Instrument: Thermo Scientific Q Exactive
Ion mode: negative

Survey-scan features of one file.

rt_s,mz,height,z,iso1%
612,156.999,8.3e4,-,-
612,362.039,4.5e4,-,-
612,236.953,2.9e4,-,-
613,194.906,2.3e5,-,-
613,169.046,1.1e5,-,-
613,242.200,3.9e4,-,-
613,497.971,3.5e4,-,-
614,140.963,1.9e5,-,-
614,96.939,2.8e5,-,-
614,241.959,3.7e4,-,-
614,190.935,3.5e4,-,-
615,482.961,3.0e5,1,10
615,402.995,9.4e4,-,-
615,240.977,3.3e4,-,-
615,80.917,2.9e4,-,-
615,105.955,3.8e4,-,-
615,136.863,3.3e4,-,-
615,242.201,2.9e4,-,-
616,96.939,2.5e5,-,-
616,141.071,1.9e5,-,-
617,97.000,2.6e5,-,-
618,140.963,1.5e5,-,-
618,78.981,8.3e4,-,-
619,140.964,1.6e5,-,-
619,105.955,4.5e4,-,-
620,173.104,2.9e5,-,-
622,179.038,2.2e5,-,-
624,156.999,8.5e4,-,-
626,99.047,5.7e4,-,-
626,123.027,3.3e4,-,-
626,74.024,2.2e5,-,-
626,118.051,4.4e4,-,-
626,86.025,4.3e4,-,-
626,652.171,4.2e4,-,-
627,92.025,3.4e4,-,-
627,161.082,3.4e4,-,-
628,83.001,4.6e4,-,-
628,78.982,3.9e4,-,-
628,120.987,3.0e4,-,-
629,184.098,7.4e4,-,-
629,102.056,6.6e4,-,-
629,88.040,5.9e4,-,-
629,129.077,5.4e4,-,-
630,131.091,3.6e4,-,-
630,157.108,3.0e4,-,-
631,141.071,1.2e5,-,-
631,179.038,2.4e5,1,7
631,105.955,4.2e4,-,-
632,140.963,2.0e5,-,-
632,96.960,1.9e5,-,-
632,105.017,1.4e5,-,-
633,667.064,2.7e5,1,21
633,134.866,7.1e4,-,-
634,96.960,1.9e5,-,-
634,141.070,1.8e5,-,-
634,333.531,4.6e4,-,-
634,306.067,4.4e4,-,-
635,132.868,1.8e5,-,-
635,136.863,4.6e4,-,-
636,333.029,2.5e5,-,-
636,105.955,5.9e4,-,-
636,670.063,3.2e4,-,-
636,709.122,2.9e4,-,-
636,742.068,3.0e5,1,21
636,96.939,1.6e5,-,-
636,134.865,1.1e5,-,-
636,305.571,1.0e5,-,-
636,334.026,9.8e4,-,-
636,633.126,5.7e4,-,-
636,78.936,5.0e4,-,-
636,83.001,4.1e4,-,-
637,224.803,3.6e4,-,-
637,83.050,3.1e4,-,-
637,147.947,3.2e5,-,-
639,79.957,4.8e4,-,-
640,96.960,1.9e5,-,-
642,96.939,1.5e5,-,-
643,140.963,1.9e5,-,-
643,481.977,3.9e4,-,-
644,423.030,6.4e4,-,-
645,115.004,4.6e4,-,-
646,141.070,1.9e5,-,-
646,97.000,1.3e5,-,-
646,156.999,7.9e4,-,-
647,179.038,2.3e5,-,-
652,156.998,7.9e4,-,-
652,83.001,4.5e4,-,-
652,78.937,3.4e4,-,-
655,140.963,1.9e5,-,-
655,156.998,7.7e4,-,-
656,96.939,1.1e5,-,-
656,105.955,4.4e4,-,-
659,156.999,8.4e4,-,-
659,141.071,1.9e5,-,-
659,97.000,1.2e5,-,-
659,83.049,4.4e4,-,-
663,140.963,1.9e5,-,-
663,535.084,1.1e5,2,35
663,521.983,3.1e4,-,-
664,298.932,7.3e4,-,-
